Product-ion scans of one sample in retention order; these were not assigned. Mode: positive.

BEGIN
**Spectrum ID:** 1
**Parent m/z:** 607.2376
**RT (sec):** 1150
Product m/z	Abundance
419.2617	71.6
554.1118	67.6
579.2845	100.0
END

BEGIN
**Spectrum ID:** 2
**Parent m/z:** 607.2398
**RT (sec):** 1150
Product m/z	Abundance
101.8017	69.4
547.2201	100.0
END

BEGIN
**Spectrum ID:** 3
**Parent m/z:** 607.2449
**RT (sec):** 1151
Product m/z	Abundance
547.2359	4.9
547.3696	4.2
607.2507	100.0
END

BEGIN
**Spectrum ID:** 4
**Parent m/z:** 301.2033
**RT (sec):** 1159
Product m/z	Abundance
93.0317	5.2
93.0715	10.6
95.0833	6.9
105.0692	7.1
107.0851	8.6
135.1202	6.9
149.0940	100.0
150.0960	11.0
END

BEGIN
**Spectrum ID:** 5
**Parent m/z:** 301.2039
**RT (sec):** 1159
Product m/z	Abundance
91.0532	8.6
93.0685	12.4
105.0722	8.5
121.0991	5.3
131.0929	4.9
135.1157	4.7
149.0953	100.0
150.0957	12.4
END

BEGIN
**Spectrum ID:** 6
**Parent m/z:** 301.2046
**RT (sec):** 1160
Product m/z	Abundance
79.0624	5.1
93.0722	10.5
95.0839	5.2
105.0700	6.1
107.0873	5.4
121.1010	9.0
131.0872	9.0
149.0962	100.0
150.0972	20.0
END

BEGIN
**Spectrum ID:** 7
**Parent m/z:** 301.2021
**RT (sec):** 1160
Product m/z	Abundance
71.0457	4.2
91.0527	7.7
93.0672	17.9
105.0733	4.8
119.0856	7.0
121.1028	10.2
131.0874	6.4
135.1209	6.7
149.0969	100.0
150.0995	15.1
253.1705	4.5
END

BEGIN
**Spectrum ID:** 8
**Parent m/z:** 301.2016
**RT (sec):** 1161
Product m/z	Abundance
79.0542	5.1
91.0549	4.4
93.0705	10.5
105.0698	6.0
121.1002	9.0
131.0838	10.0
149.0971	100.0
150.1022	10.7
END

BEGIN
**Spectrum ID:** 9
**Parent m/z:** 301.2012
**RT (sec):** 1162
Product m/z	Abundance
93.0702	12.3
105.0694	7.3
121.1020	5.4
149.0939	100.0
150.1016	17.6
END

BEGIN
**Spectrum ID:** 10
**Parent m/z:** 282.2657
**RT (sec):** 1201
Product m/z	Abundance
67.0547	20.0
69.0696	100.0
71.0863	18.7
79.0516	13.5
81.0690	28.8
83.0862	78.4
84.0859	11.5
86.0597	11.0
93.0699	23.0
95.0849	35.9
97.0648	27.7
97.1012	60.4
100.0751	21.0
107.0836	27.3
109.1019	13.2
111.0799	12.2
111.1174	23.2
114.0906	32.9
121.1030	22.2
125.0996	16.3
135.1162	17.0
139.1160	14.1
END

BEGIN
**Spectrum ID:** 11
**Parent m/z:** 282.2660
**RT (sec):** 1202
Product m/z	Abundance
67.0541	17.9
69.0693	100.0
71.0857	27.1
81.0687	31.9
83.0853	98.1
85.0999	17.7
86.0598	19.9
93.0698	20.5
95.0852	26.2
97.0659	31.6
97.1021	49.1
100.0760	38.1
107.0852	14.7
109.1032	12.3
111.0789	29.9
111.1154	22.3
114.0919	26.7
121.1010	22.4
128.1071	14.5
135.1165	16.0
149.1315	9.6
153.1251	8.8
END

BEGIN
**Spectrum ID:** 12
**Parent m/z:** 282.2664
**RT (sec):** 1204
Product m/z	Abundance
67.0562	14.7
69.0688	87.7
71.0855	36.6
79.0562	13.5
81.0691	34.7
83.0847	100.0
85.1010	26.9
86.0600	16.0
93.0690	23.4
95.0849	35.7
97.0629	35.9
97.1007	77.9
98.1023	13.2
100.0761	40.7
107.0843	21.2
109.1010	17.2
111.0803	26.7
111.1163	21.9
114.0912	35.0
121.1035	19.4
125.0943	13.0
135.1183	17.3
END

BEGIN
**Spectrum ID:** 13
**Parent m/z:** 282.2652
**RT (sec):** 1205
Product m/z	Abundance
67.0540	24.7
69.0695	100.0
71.0850	34.3
72.0813	13.7
79.0562	12.3
81.0702	26.4
83.0856	82.2
85.1013	21.6
86.0607	24.8
93.0696	19.8
95.0855	44.1
97.0638	35.8
97.1014	59.8
100.0753	35.5
107.0850	27.7
109.1013	22.4
111.0797	26.7
111.1166	19.6
114.0918	34.0
121.1032	23.7
125.0984	15.8
135.1167	19.2
END

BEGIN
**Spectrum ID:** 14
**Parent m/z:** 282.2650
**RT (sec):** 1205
Product m/z	Abundance
67.0547	24.1
69.0699	84.9
71.0853	16.5
72.0824	12.6
81.0702	22.6
83.0850	100.0
85.1018	12.9
86.0603	20.7
93.0684	35.1
95.0852	44.0
97.0629	36.6
97.1014	84.7
100.0751	40.4
107.0856	22.0
109.1040	20.4
111.0809	27.6
111.1155	18.9
114.0914	22.9
121.1013	23.4
128.1062	13.1
135.1148	19.9
149.1310	13.3
END

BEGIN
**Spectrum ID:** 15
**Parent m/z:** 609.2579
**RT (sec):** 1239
Product m/z	Abundance
531.2509	30.5
591.2814	100.0
592.2488	56.3
592.3588	27.7
END

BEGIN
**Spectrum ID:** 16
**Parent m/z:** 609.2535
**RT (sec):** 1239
Product m/z	Abundance
376.2610	18.1
521.2426	18.1
591.2559	100.0
592.2640	35.0
END

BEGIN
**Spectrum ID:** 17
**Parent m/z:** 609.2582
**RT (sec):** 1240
Product m/z	Abundance
519.0588	15.1
531.2314	19.5
573.3469	16.0
591.2478	100.0
592.2594	52.2
594.2202	20.5
END

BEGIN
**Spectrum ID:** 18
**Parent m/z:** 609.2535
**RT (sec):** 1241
Product m/z	Abundance
520.2784	17.8
559.2293	17.5
559.2757	21.0
591.2614	100.0
592.2753	39.8
593.3248	19.9
END

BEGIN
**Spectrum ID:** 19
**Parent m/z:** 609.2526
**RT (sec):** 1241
Product m/z	Abundance
169.0875	32.8
470.5510	25.6
486.2665	33.3
591.2485	100.0
592.2363	60.5
END

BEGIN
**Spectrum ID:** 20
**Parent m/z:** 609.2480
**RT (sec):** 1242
Product m/z	Abundance
123.0459	27.4
591.2655	100.0
592.2472	39.5
593.2636	36.7
END

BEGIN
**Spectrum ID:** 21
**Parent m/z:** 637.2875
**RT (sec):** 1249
Product m/z	Abundance
233.1563	4.5
393.1069	5.9
525.1937	9.3
581.2385	100.0
582.2473	29.4
583.2606	5.7
END

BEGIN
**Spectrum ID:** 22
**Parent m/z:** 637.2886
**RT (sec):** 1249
Product m/z	Abundance
393.0844	13.8
525.1880	14.1
526.1755	7.4
581.2411	100.0
581.5210	6.5
582.2322	28.3
583.2414	8.8
583.3300	5.1
END

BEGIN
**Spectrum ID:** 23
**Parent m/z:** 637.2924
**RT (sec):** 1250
Product m/z	Abundance
393.0882	7.0
469.2124	3.9
484.5604	4.4
525.1766	15.0
526.1658	5.1
581.2444	100.0
582.2415	36.1
583.2662	6.7
END

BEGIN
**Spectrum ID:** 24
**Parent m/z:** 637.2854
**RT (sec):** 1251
Product m/z	Abundance
147.1141	3.9
393.0839	4.4
525.1722	12.9
526.1983	5.4
581.2407	100.0
582.2352	33.7
582.4116	3.8
583.2665	8.9
635.4583	4.2
END

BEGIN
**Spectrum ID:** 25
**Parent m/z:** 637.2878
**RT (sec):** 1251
Product m/z	Abundance
117.0459	3.3
147.1143	4.4
283.2564	4.2
393.0825	4.8
525.1713	11.7
581.2401	100.0
582.2375	36.3
583.2767	4.7
END

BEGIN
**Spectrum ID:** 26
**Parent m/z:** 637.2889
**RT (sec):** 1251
Product m/z	Abundance
96.0539	4.5
153.1015	3.9
393.0924	6.0
525.1843	5.7
526.1714	3.8
527.1116	3.8
581.2446	100.0
582.2413	34.7
583.2683	6.5
620.6331	4.2
END

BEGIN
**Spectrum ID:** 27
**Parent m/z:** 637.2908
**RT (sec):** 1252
Product m/z	Abundance
337.0562	4.7
393.0765	10.2
394.0761	4.9
525.1826	5.1
572.8126	4.4
581.2443	100.0
581.4644	6.1
582.2531	31.7
583.2299	11.9
616.6412	6.1
END

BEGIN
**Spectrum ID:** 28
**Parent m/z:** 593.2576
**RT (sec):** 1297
Product m/z	Abundance
136.1465	42.2
533.2527	100.0
534.2543	38.1
END

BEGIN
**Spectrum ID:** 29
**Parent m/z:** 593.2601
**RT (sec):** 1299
Product m/z	Abundance
247.1345	26.5
533.2722	100.0
534.2372	28.0
534.2998	36.5
END

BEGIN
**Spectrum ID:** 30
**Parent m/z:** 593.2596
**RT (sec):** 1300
Product m/z	Abundance
193.1928	20.3
247.1420	20.3
533.2589	100.0
534.2591	28.5
548.1567	21.5
END

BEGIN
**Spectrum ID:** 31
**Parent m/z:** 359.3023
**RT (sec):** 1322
Product m/z	Abundance
57.0663	4.3
67.0533	25.7
69.0709	12.6
71.0850	100.0
81.0692	42.5
83.0844	22.9
85.1014	69.2
86.1074	7.6
95.0844	79.0
96.0900	7.7
97.0991	23.6
99.1150	16.8
109.1020	27.2
111.1174	3.8
123.1159	15.5
137.1311	8.9
151.1488	5.0
249.2558	4.4
250.2748	3.6
267.2700	12.4
285.2859	4.7
341.3085	19.6
END

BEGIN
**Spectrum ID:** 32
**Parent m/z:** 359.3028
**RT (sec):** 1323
Product m/z	Abundance
67.0537	15.4
69.0702	28.7
71.0852	100.0
72.0879	8.8
81.0687	37.6
83.0846	37.2
85.1005	92.6
95.0859	61.6
96.0869	8.9
97.1010	30.6
99.1170	17.6
109.1011	41.6
111.1135	11.5
113.1320	8.1
123.1161	22.5
137.1308	9.8
151.1514	4.9
153.1487	5.3
267.2632	21.2
285.2749	9.3
341.3047	15.2
342.3239	6.6
END

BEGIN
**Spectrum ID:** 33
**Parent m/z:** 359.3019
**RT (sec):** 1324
Product m/z	Abundance
67.0540	24.4
69.0691	30.9
71.0853	100.0
81.0693	49.6
83.0874	23.7
85.1011	94.6
86.1032	7.7
95.0861	91.9
97.1001	34.5
99.1162	20.1
100.1186	6.1
109.1003	57.3
110.1057	8.3
111.1160	20.8
113.1331	6.7
123.1159	39.3
137.1306	9.0
151.1482	8.6
267.2657	17.9
285.2845	8.6
341.3049	13.5
342.2987	8.8
END

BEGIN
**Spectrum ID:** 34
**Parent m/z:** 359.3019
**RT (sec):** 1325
Product m/z	Abundance
57.0690	9.1
67.0529	23.4
69.0694	18.2
71.0852	100.0
81.0691	44.4
83.0861	29.7
85.0722	6.8
85.1016	84.5
86.1024	7.8
95.0855	55.8
97.1007	34.9
98.1046	5.6
99.1163	14.3
109.0999	32.4
111.1173	17.3
123.1175	20.1
127.1440	7.6
137.1331	10.0
165.1612	5.9
267.2662	21.1
285.2843	7.0
341.3087	13.8
END

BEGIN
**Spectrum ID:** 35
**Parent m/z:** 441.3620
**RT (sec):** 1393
Product m/z	Abundance
123.0783	38.6
135.1122	40.0
149.0931	39.3
189.1585	37.2
233.1860	100.0
235.1898	69.6
303.2210	40.0
END

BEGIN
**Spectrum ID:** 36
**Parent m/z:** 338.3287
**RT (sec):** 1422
Product m/z	Abundance
69.0705	64.6
71.0847	39.7
81.0687	47.5
83.0857	100.0
85.1031	40.8
86.0598	26.3
93.0702	17.4
95.0842	53.5
97.1017	80.3
100.0765	45.1
107.0865	21.2
109.1004	30.2
111.0828	23.4
111.1150	27.0
114.0910	31.2
121.1010	45.8
123.1171	22.5
125.0951	18.9
128.1080	19.0
135.1179	28.4
139.1122	19.5
149.1315	21.5
END

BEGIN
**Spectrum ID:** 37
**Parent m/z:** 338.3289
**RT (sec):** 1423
Product m/z	Abundance
67.0540	28.8
69.0696	81.6
71.0842	62.6
81.0688	59.5
83.0849	95.3
85.1009	30.8
86.0598	30.2
93.0694	18.5
95.0856	51.6
97.0648	25.3
97.1008	100.0
100.0757	50.8
109.1019	23.5
111.0795	35.3
111.1161	50.7
114.0902	54.5
121.1007	27.7
125.0950	19.9
128.1069	35.2
135.1180	22.6
139.1095	20.1
149.1320	27.1
END

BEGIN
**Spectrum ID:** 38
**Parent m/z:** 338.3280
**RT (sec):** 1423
Product m/z	Abundance
69.0701	69.3
71.0852	40.3
81.0704	41.8
83.0854	100.0
84.0881	11.8
85.1004	22.8
86.0615	12.3
93.0719	18.1
95.0851	44.9
97.0661	17.1
97.1010	93.6
100.0753	34.6
107.0843	13.8
109.1009	27.7
111.0800	28.5
111.1165	37.6
114.0917	42.0
121.1005	40.0
125.0974	21.5
128.1061	31.3
135.1152	35.4
149.1320	14.4
END

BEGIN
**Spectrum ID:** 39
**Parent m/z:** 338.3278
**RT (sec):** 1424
Product m/z	Abundance
69.0694	85.4
71.0859	40.4
81.0706	39.5
83.0855	100.0
85.1017	23.2
86.0601	17.2
93.0699	21.2
95.0847	36.7
97.0652	28.2
97.1005	83.1
100.0750	34.6
107.0846	17.2
109.1013	24.4
111.0807	28.7
111.1165	48.3
114.0908	45.3
121.1004	26.7
123.1164	18.6
128.1083	20.5
135.1170	36.9
142.1231	17.3
149.1317	24.3
END

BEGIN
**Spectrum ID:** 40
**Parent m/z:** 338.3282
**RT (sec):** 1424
Product m/z	Abundance
67.0534	27.7
69.0694	86.6
71.0858	35.5
81.0691	42.4
83.0855	100.0
85.1011	28.2
86.0608	16.7
95.0855	41.8
97.0647	33.2
97.1009	91.7
100.0754	55.3
107.0847	23.8
109.1015	28.8
111.0797	26.3
111.1161	44.8
114.0924	41.3
121.1003	36.4
125.0952	19.0
128.1073	31.5
135.1169	32.5
142.1231	21.7
149.1320	21.7
END

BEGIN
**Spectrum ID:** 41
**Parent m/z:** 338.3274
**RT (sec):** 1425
Product m/z	Abundance
69.0697	69.6
71.0850	40.5
81.0690	37.7
83.0857	100.0
85.1007	28.0
86.0596	14.2
93.0713	16.7
95.0850	45.5
97.0648	23.1
97.1017	77.4
100.0764	41.5
107.0868	24.6
109.1009	21.7
111.0804	33.6
111.1166	34.1
114.0913	40.7
121.1012	28.2
125.0971	19.6
128.1082	19.1
135.1159	25.7
139.1110	13.9
149.1317	20.7
END

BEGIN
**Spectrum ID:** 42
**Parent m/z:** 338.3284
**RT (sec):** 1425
Product m/z	Abundance
67.0539	19.1
69.0696	75.6
71.0844	48.5
81.0695	37.8
83.0853	100.0
85.1001	25.7
86.0605	18.8
95.0855	38.2
97.0644	30.6
97.1008	91.0
100.0757	43.3
107.0841	19.2
109.1024	27.7
111.0809	32.5
111.1169	37.1
114.0923	29.1
121.1001	33.6
123.1177	15.7
125.0960	19.8
128.1057	19.3
135.1163	29.4
149.1339	19.7
END

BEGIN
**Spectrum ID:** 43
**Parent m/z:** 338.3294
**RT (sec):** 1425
Product m/z	Abundance
67.0534	16.7
69.0698	74.7
71.0854	42.1
81.0699	45.4
83.0854	99.8
85.0999	31.9
93.0705	21.4
95.0850	56.4
97.0664	27.0
97.1015	100.0
100.0761	37.9
107.0860	22.9
109.1020	29.3
111.0799	34.4
111.1167	39.3
114.0913	55.2
121.1014	29.2
125.0957	22.3
125.1318	20.3
128.1066	28.4
135.1164	35.4
142.1234	17.0
END

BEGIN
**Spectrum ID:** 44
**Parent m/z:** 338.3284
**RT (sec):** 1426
Product m/z	Abundance
67.0529	15.2
69.0697	72.3
71.0845	29.8
81.0698	43.9
83.0857	100.0
85.1010	34.5
93.0696	14.0
95.0850	52.6
97.0652	23.3
97.1009	80.9
100.0758	32.0
107.0858	16.6
109.1030	22.5
111.0797	24.8
111.1165	33.3
114.0912	40.4
121.1009	34.4
125.0966	22.4
128.1072	20.0
135.1173	25.4
139.1086	15.0
149.1317	23.7
END

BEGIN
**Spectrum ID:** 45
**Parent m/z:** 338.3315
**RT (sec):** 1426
Product m/z	Abundance
69.0697	69.3
71.0848	34.5
81.0690	35.9
83.0851	100.0
85.0997	29.3
86.0600	17.5
93.0697	14.2
95.0853	43.8
97.0659	27.5
97.1001	70.3
100.0754	31.3
107.0867	19.8
109.1004	32.8
111.0807	18.9
111.1161	31.4
114.0899	40.9
121.1016	20.7
125.0964	22.8
128.1051	21.6
135.1156	30.3
142.1221	12.5
149.1322	21.6
END

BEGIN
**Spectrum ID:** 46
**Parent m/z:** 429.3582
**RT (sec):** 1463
Product m/z	Abundance
69.0712	38.6
85.0996	33.6
95.0854	53.8
99.0785	38.6
109.1062	31.0
123.1258	96.9
135.1487	31.0
173.1245	44.3
175.1179	100.0
187.1528	31.7
229.1655	36.7
247.2780	34.2
271.2048	46.2
411.3589	60.8
END

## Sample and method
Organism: Eremophila scoparia
MS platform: micrOTOF-Q II
Setting: eremean
Material: leaf extract
Phylogenetic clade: h3
Study: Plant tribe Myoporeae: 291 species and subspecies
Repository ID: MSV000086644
